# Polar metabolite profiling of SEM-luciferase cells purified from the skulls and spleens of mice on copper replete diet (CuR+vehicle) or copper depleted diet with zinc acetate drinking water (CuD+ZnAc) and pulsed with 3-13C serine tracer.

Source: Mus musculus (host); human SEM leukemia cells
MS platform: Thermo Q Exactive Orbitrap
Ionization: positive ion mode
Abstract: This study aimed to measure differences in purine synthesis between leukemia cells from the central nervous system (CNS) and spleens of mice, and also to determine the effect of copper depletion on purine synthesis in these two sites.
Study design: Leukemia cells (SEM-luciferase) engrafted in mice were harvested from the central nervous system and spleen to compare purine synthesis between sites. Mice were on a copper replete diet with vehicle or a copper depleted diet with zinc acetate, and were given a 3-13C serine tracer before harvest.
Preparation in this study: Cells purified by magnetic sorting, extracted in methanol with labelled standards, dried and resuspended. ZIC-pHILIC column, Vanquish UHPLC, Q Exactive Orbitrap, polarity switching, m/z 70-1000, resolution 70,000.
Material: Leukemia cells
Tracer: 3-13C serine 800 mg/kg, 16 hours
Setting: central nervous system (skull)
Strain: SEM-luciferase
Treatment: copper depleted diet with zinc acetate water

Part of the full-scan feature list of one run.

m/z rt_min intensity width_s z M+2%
269.203 10.74 1.2e5 29 - -
468.360 10.74 1.1e5 8 - -
104.078 10.74 1.1e5 21 - -
844.407 10.74 1.1e5 25 - -
328.991 10.74 1.1e5 7 - -
261.029 10.76 5.9e5 15 - -
199.032 10.76 4.5e5 12 - -
105.104 10.76 2.0e5 31 - -
319.100 10.76 1.7e5 13 - -
411.355 10.76 1.5e5 64 - -
245.188 10.76 1.4e5 47 - -
319.147 10.77 3.1e5 13 - -
260.189 10.77 1.4e5 16 - -
324.203 10.77 1.3e5 40 - -
176.091 10.77 1.2e5 13 - -
196.096 10.77 1.2e5 8 - -
249.065 10.79 2.4e5 14 - -
129.065 10.79 1.2e5 22 - -
289.239 10.81 1.4e5 22 - -
345.022 10.83 7.7e5 23 - -
362.103 10.83 6.0e5 13 - -
315.068 10.83 3.6e5 43 - -
397.075 10.83 2.7e5 13 - -
205.080 10.83 1.8e5 15 - -
157.079 10.83 1.7e5 64 - -
350.310 10.83 1.7e5 90 - -
368.297 10.83 1.4e5 14 - -
386.073 10.83 1.4e5 20 - -
987.689 10.83 1.1e5 16 - -
360.097 10.85 5.0e5 15 - -
142.947 10.85 1.8e5 43 - -
283.009 10.85 1.5e5 8 - -
205.153 10.87 7.6e5 23 - -
823.230 10.87 2.2e5 12 - -
380.318 10.87 1.2e5 7 - -
733.044 10.87 1.1e5 10 - -
744.049 10.89 9.4e5 14 1 -
243.067 10.89 4.6e5 18 - -
302.232 10.89 3.4e5 203 - -
449.051 10.89 2.9e5 12 - -
484.100 10.89 1.4e5 43 - -
214.069 10.89 1.3e5 28 - -
353.308 10.89 1.3e5 7 - -
172.060 10.89 1.1e5 14 - -
823.898 10.91 3.9e5 23 - -
184.064 10.91 2.5e5 24 - -
430.073 10.91 1.5e5 7 - -
431.077 10.93 7.4e5 14 1 -
706.766 10.93 3.1e5 15 - -
351.052 10.93 1.4e5 6 - -
614.450 10.93 1.3e5 8 - -
185.091 10.93 1.2e5 8 - -
705.906 10.95 1.2e6 21 - -
988.491 10.95 3.6e5 25 - -
988.291 10.95 3.3e5 28 - -
307.054 10.95 3.1e5 14 - -
333.044 10.95 2.9e5 12 - -
320.095 10.95 2.2e5 14 - -
181.008 10.95 1.6e5 31 - -
413.371 10.95 1.5e5 61 - -
136.112 10.95 1.2e5 77 - -
193.001 10.95 1.1e5 53 - -
126.127 10.95 1.1e5 31 - -
618.290 10.97 1.3e6 27 - -
618.416 10.97 8.6e5 23 - -
823.731 10.97 5.4e5 21 - -
706.622 10.97 5.2e5 22 - -
988.090 10.97 4.9e5 17 - -
350.139 10.97 4.1e5 15 - -
987.890 10.97 2.8e5 34 - -
948.436 10.97 2.0e5 15 - -
485.250 10.97 1.7e5 17 - -
133.079 10.97 1.2e5 13 - -
618.541 11.01 3.2e5 33 - -
208.980 11.01 2.4e5 16 - -
618.667 11.01 2.3e5 15 - -
830.643 11.01 2.0e5 10 - -
811.571 11.01 1.3e5 17 - -
191.163 11.01 1.3e5 51 - -
267.187 11.01 1.3e5 35 - -
706.479 11.02 8.4e5 31 - -
262.132 11.02 6.4e5 14 - -
327.066 11.02 5.7e5 14 - -
140.994 11.02 3.9e5 12 - -
830.811 11.02 2.0e5 16 - -
343.038 11.02 1.8e5 10 - -
824.231 11.02 1.6e5 18 - -
620.164 11.02 1.6e5 8 - -
158.117 11.02 1.2e5 175 - -
346.025 11.02 1.2e5 21 - -
176.091 11.02 1.1e5 9 - -
112.050 11.04 1.0e6 14 - -
186.999 11.04 8.1e5 14 - -
290.136 11.04 7.6e5 14 - -
484.247 11.04 6.6e5 15 - -
823.564 11.04 4.7e5 31 2 -
263.079 11.04 3.2e5 13 - -
441.955 11.04 2.1e5 13 - -
363.134 11.04 2.0e5 13 - -
462.168 11.04 1.3e5 14 - -
472.310 11.04 1.3e5 43 - -
109.101 11.04 1.1e5 6 - -
706.336 11.06 1.1e6 29 - -
284.043 11.06 7.6e5 16 - -
617.664 11.06 6.2e5 24 - -
545.010 11.06 4.7e5 13 - -
823.397 11.06 3.9e5 23 - -
711.974 11.06 3.5e5 6 - -
708.481 11.06 2.8e5 36 - -
447.963 11.06 2.7e5 15 - -
619.913 11.06 2.2e5 9 - -
948.686 11.06 1.9e5 13 - -
566.992 11.06 1.5e5 14 - -
457.294 11.06 1.3e5 31 - -
549.364 11.06 1.1e5 6 - -
706.049 11.08 1.4e6 32 - -
286.239 11.08 4.9e5 318 - -
382.010 11.08 3.9e5 14 - -
711.902 11.08 3.1e5 25 - -
807.012 11.08 2.4e5 8 - -
442.338 11.08 1.6e5 96 - -
127.050 11.08 1.2e5 10 - -
163.132 11.08 1.1e5 28 - -
266.035 11.08 1.1e5 12 - -
192.049 11.10 2.5e5 15 - -
711.830 11.10 2.2e5 13 - -
711.760 11.10 1.8e5 16 - -
705.764 11.12 5.3e5 23 - -
766.591 11.12 2.6e5 8 - -
306.081 11.12 2.1e5 12 - -
767.053 11.12 1.6e5 13 - -
249.065 11.14 3.5e5 15 - -
712.260 11.16 2.4e5 6 - -
290.088 11.16 1.3e5 16 - -
645.097 11.20 1.8e5 16 - -
620.164 11.20 1.5e5 25 - -
228.228 11.20 1.1e5 25 - -
247.082 11.20 1.1e5 35 - -
766.515 11.22 2.8e5 44 - -
830.478 11.22 2.4e5 17 - -
291.073 11.22 2.4e5 12 - -
313.052 11.22 1.3e5 10 - -
533.353 11.22 1.2e5 17 - -
214.069 11.22 1.1e5 8 - -
344.092 11.24 3.4e5 14 - -
619.913 11.24 2.7e5 13 - -
708.334 11.24 1.9e5 21 - -
185.989 11.24 1.4e5 44 - -
419.059 11.24 1.2e5 25 - -
328.095 11.24 1.1e5 8 - -
328.991 11.24 1.1e5 6 - -
905.888 11.26 1.4e5 8 - -
887.306 11.26 1.4e5 20 - -
188.211 11.26 1.1e5 17 - -
467.968 11.29 4.7e5 13 - -
706.767 11.29 2.1e5 14 - -
948.933 11.29 2.1e5 13 - -
260.012 11.29 1.2e5 6 - -
174.997 11.29 1.2e5 12 - -
370.149 11.29 1.2e5 20 - -
766.747 11.31 3.4e5 21 - -
243.020 11.31 1.2e5 7 - -
993.884 11.33 8.5e5 17 - -
768.048 11.33 3.9e5 13 1 -
993.082 11.33 3.4e5 10 - -
712.119 11.33 3.3e5 7 - -
871.283 11.33 1.3e5 14 - -
358.081 11.33 1.2e5 12 - -
892.262 11.33 1.2e5 14 - -
993.684 11.35 1.1e6 22 - -
993.483 11.35 1.0e6 23 - -
621.034 11.35 6.6e5 8 - -
994.084 11.35 5.1e5 21 - -
994.284 11.35 3.2e5 15 - -
766.899 11.35 3.2e5 42 - -
264.046 11.35 2.7e5 24 - -
207.107 11.35 1.7e5 16 - -
247.160 11.35 1.5e5 62 - -
948.683 11.35 1.4e5 16 - -
234.072 11.35 1.4e5 45 - -
82.899 11.35 1.2e5 7 - -
134.966 11.35 1.2e5 9 - -
208.168 11.35 1.2e5 46 - -
812.583 11.35 1.2e5 16 - -
117.113 11.37 3.0e5 16 - -
468.360 11.37 1.1e5 10 - -
156.990 11.37 1.1e5 5 - -
827.891 11.39 1.5e6 55 - -
830.393 11.39 3.0e5 14 - -
767.050 11.39 1.7e5 12 - -
829.226 11.39 1.3e5 14 - -
199.143 11.39 1.1e5 27 - -
621.159 11.41 1.3e6 37 - -
210.194 11.41 2.0e5 151 - -
994.485 11.41 1.6e5 31 - -
269.203 11.41 1.1e5 15 - -
828.559 11.43 1.4e6 23 - -
221.146 11.43 5.0e5 14 - -
905.980 11.43 3.1e5 19 - -
823.230 11.43 1.8e5 16 - -
203.156 11.43 1.7e5 12 - -
831.890 11.43 1.6e5 6 - -
723.479 11.43 1.2e5 47 - -
324.203 11.43 1.1e5 7 - -
256.221 11.43 1.1e5 32 - -
621.786 11.45 6.3e5 36 - -
204.145 11.45 4.7e5 14 - -
612.036 11.45 2.2e5 16 - -
657.088 11.45 1.7e5 8 - -
320.095 11.47 3.2e5 13 - -
184.064 11.47 2.3e5 80 - -
130.086 11.47 1.5e5 22 - -
143.081 11.47 1.4e5 24 - -
710.474 11.49 1.4e6 28 - -
428.059 11.49 1.1e6 20 1 -
621.661 11.49 9.9e5 30 - -
277.093 11.49 7.6e5 10 - -
710.617 11.49 6.1e5 28 - -
308.079 11.49 5.7e5 13 - -
621.911 11.49 4.2e5 38 - -
712.330 11.49 4.2e5 22 - -
669.044 11.49 3.4e5 13 1 58
259.085 11.49 2.7e5 9 - -
484.087 11.49 2.5e5 12 - -
158.128 11.49 2.5e5 18 - -
619.132 11.49 1.8e5 9 - -
711.187 11.49 1.6e5 12 - -
340.012 11.49 1.3e5 12 - -
114.110 11.49 1.2e5 10 - -
181.060 11.49 1.1e5 21 - -
214.069 11.49 1.1e5 8 - -
410.051 11.51 4.7e5 20 - -
766.668 11.51 3.4e5 32 - -
427.061 11.51 2.9e5 17 - -
308.069 11.51 2.3e5 7 2 -
409.055 11.51 1.4e5 17 - -
651.081 11.51 1.2e5 12 - -
78.881 11.51 1.1e5 16 - -
78.897 11.51 1.1e5 17 - -
993.282 11.53 6.8e5 23 - -
830.559 11.53 4.5e5 37 - -
733.075 11.53 2.7e5 12 - -
844.722 11.53 2.5e5 23 - -
830.309 11.53 1.6e5 24 - -
454.071 11.53 1.6e5 10 - -
723.753 11.53 1.6e5 10 - -
533.354 11.53 1.1e5 20 - -
709.480 11.53 1.1e5 20 - -
711.093 11.55 9.3e5 12 1 19
322.063 11.55 4.9e5 13 - -
766.822 11.56 2.6e5 46 - -
723.896 11.56 2.4e5 13 - -
711.045 11.56 2.3e5 24 - -
829.226 11.56 2.0e5 6 - -
70.065 11.56 1.4e5 68 - -
174.075 11.56 1.1e5 14 - -
248.070 11.58 6.2e5 10 - -
712.043 11.58 3.9e5 53 - -
724.039 11.58 2.5e5 8 - -
844.555 11.58 2.5e5 22 - -
724.183 11.58 2.3e5 8 - -
830.477 11.58 2.1e5 10 - -
556.103 11.58 1.6e5 10 - -
301.141 11.58 1.5e5 30 - -
312.027 11.58 1.4e5 9 - -
142.938 11.58 1.4e5 18 - -
289.239 11.58 1.1e5 20 - -
129.065 11.58 1.1e5 32 - -
709.615 11.60 1.5e6 24 - -
263.080 11.60 1.4e6 15 1 -
498.973 11.60 1.1e6 13 1 -
249.066 11.60 1.0e6 14 1 -
844.386 11.60 2.2e5 16 2 -
623.409 11.60 2.1e5 8 - -
306.081 11.60 1.8e5 10 - -
310.099 11.60 1.3e5 8 - -
578.890 11.60 1.2e5 9 - -
324.203 11.60 1.2e5 17 - -
508.929 11.60 1.2e5 13 - -
215.079 11.62 5.9e5 18 - -
625.961 11.62 5.7e5 15 - -
623.535 11.62 1.5e5 8 - -
227.063 11.62 1.3e5 14 - -
97.028 11.64 5.1e5 24 - -
97.026 11.64 4.1e5 14 - -
505.039 11.66 8.3e5 17 - -
547.937 11.66 6.5e5 15 1 17
422.013 11.66 6.4e5 17 - -
245.071 11.66 6.0e5 14 - -
985.947 11.66 4.2e5 8 - -
522.898 11.66 3.6e5 15 - -
968.920 11.66 2.7e5 10 - -
325.029 11.66 2.3e5 16 - -
523.938 11.66 1.9e5 13 - -
545.994 11.66 1.5e5 13 - -
724.325 11.66 1.5e5 10 - -
240.239 11.66 1.4e5 188 - -
647.943 11.66 1.2e5 13 - -
708.453 11.66 1.2e5 103 - -
220.115 11.66 1.2e5 15 - -
927.973 11.68 4.5e5 12 - -
622.036 11.68 2.3e5 20 - -
372.929 11.68 1.3e5 13 - -
200.127 11.68 1.2e5 35 - -
170.080 11.68 1.2e5 61 - -
317.036 11.70 6.5e5 22 1 -
259.014 11.70 1.8e5 15 - -
712.616 11.70 1.7e5 20 - -
474.963 11.70 1.5e5 10 - -
352.071 11.70 1.4e5 21 - -
465.984 11.72 1.5e6 17 1 -
152.056 11.72 1.3e6 16 1 -
293.088 11.72 9.2e5 40 - -
528.907 11.72 3.4e5 21 - -
766.515 11.72 1.5e5 9 - -
375.205 11.72 1.4e5 9 - -
762.561 11.72 1.2e5 20 - -
305.038 11.72 1.1e5 5 - -
384.058 11.76 5.6e5 17 - -
196.060 11.76 1.4e5 114 - -
887.027 11.78 1.9e5 12 - -
988.290 11.78 1.7e5 14 - -
949.956 11.78 1.6e5 9 - -
481.958 11.78 1.3e5 14 - -
140.034 11.78 1.2e5 118 - -
126.127 11.78 1.2e5 8 - -
473.235 11.78 1.2e5 8 - -
213.158 11.78 1.1e5 10 - -
712.186 11.80 4.6e5 42 - -
710.760 11.80 3.5e5 40 - -
437.067 11.80 3.1e5 51 - -
829.060 11.80 2.4e5 40 - -
297.045 11.80 2.3e5 10 - -
330.993 11.80 2.2e5 14 - -
585.016 11.80 2.1e5 16 - -
830.811 11.80 1.8e5 25 - -
389.013 11.80 1.6e5 15 - -
406.076 11.80 1.5e5 14 - -
443.974 11.80 1.5e5 13 - -
688.022 11.80 1.4e5 6 - -
411.355 11.80 1.2e5 127 - -
711.974 11.81 2.0e5 20 - -
396.177 11.81 1.1e5 15 - -
236.994 11.83 4.4e5 14 - -
289.971 11.83 1.9e5 14 - -
269.021 11.83 1.7e5 17 - -
160.096 11.83 1.1e5 22 - -
309.997 11.85 1.3e6 13 - -
292.972 11.85 8.8e5 12 - -
176.994 11.85 6.2e5 13 - -
314.952 11.85 2.8e5 15 - -
210.059 11.85 2.4e5 14 - -
309.154 11.85 1.6e5 28 - -
384.006 11.85 1.3e5 17 - -
193.001 11.85 1.1e5 59 - -
256.169 11.85 1.1e5 121 - -
243.020 11.87 1.3e6 18 - -
225.013 11.87 6.6e5 17 - -
827.724 11.87 6.5e5 51 - -
830.724 11.87 4.3e5 23 - -
712.472 11.87 3.7e5 16 - -
830.892 11.87 3.4e5 34 - -
357.026 11.87 3.3e5 21 - -
153.040 11.87 3.3e5 13 - -
830.477 11.87 2.5e5 20 - -
230.986 11.87 2.3e5 13 - -
766.591 11.87 1.9e5 14 - -
830.644 11.87 1.8e5 29 - -
119.085 11.87 1.7e5 80 - -
823.228 11.87 1.4e5 16 - -
98.984 11.87 1.3e5 31 - -
378.047 11.89 9.9e5 20 1 -
387.012 11.89 5.1e5 13 - -
180.086 11.89 3.9e5 95 - -
205.153 11.89 2.8e5 20 - -
398.974 11.89 2.2e5 22 - -
824.066 11.89 2.0e5 30 - -
213.014 11.89 1.7e5 14 - -
165.018 11.89 1.3e5 36 - -
506.037 11.89 1.1e5 10 - -
154.044 11.89 1.1e5 21 - -
383.003 11.91 9.3e5 17 - -
362.968 11.91 4.1e5 23 - -
831.058 11.91 3.0e5 12 - -
264.064 11.91 2.6e5 15 - -
368.297 11.91 1.4e5 23 - -
127.038 11.93 3.1e5 15 - -
823.565 11.95 3.7e5 14 3 -
988.090 11.95 1.5e5 14 - -
823.398 11.97 3.2e5 16 3 -
152.091 11.97 1.7e5 25 - -
269.203 11.97 1.3e5 57 - -
906.071 11.97 1.2e5 10 - -
706.193 11.99 8.7e5 16 - -
705.906 11.99 6.1e5 15 - -
828.895 11.99 3.8e5 18 - -
396.373 11.99 2.9e5 148 - -
624.977 11.99 2.0e5 13 - -
966.952 11.99 1.6e5 5 - -
521.914 11.99 1.3e5 12 - -
